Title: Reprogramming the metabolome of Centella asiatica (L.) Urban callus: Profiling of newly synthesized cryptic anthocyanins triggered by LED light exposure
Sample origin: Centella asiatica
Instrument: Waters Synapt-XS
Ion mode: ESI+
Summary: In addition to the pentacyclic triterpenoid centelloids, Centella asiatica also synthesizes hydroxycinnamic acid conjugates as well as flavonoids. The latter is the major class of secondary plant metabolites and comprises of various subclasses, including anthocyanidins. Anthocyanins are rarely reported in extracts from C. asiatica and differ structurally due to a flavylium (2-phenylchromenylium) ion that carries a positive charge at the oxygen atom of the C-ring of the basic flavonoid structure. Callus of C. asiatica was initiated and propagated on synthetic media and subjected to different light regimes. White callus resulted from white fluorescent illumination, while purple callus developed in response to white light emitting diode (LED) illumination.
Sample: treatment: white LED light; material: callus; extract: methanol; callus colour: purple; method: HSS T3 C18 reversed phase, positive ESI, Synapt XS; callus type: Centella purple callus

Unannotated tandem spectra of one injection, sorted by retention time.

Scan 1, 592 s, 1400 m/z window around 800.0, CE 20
**> 33 %** 163.0490

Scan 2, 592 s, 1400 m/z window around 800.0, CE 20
**> 33 %** 249.0820

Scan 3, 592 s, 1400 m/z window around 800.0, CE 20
**> 33 %** 249.0852, 249.0728

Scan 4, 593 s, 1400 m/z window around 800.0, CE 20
**> 33 %** 249.0984, 249.0812

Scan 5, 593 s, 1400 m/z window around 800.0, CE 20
**> 33 %** 249.0830

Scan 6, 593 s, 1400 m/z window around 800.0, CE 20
**> 33 %** 249.0863, 249.0732

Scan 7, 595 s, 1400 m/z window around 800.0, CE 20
**> 33 %** 249.0766

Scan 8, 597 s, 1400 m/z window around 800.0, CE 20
**> 33 %** 369.1544, 369.1272

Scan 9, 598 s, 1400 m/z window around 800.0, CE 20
**> 33 %** 369.1433, 369.1310

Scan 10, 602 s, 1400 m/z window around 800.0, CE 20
**> 33 %** 369.1551, 369.1339

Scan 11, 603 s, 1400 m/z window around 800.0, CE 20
**> 33 %** 369.1379, 369.1239, 369.1044

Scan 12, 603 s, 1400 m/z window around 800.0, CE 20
**> 33 %** 369.1237
**8–33 %** 369.1544
**≤ 8 %** 369.0868
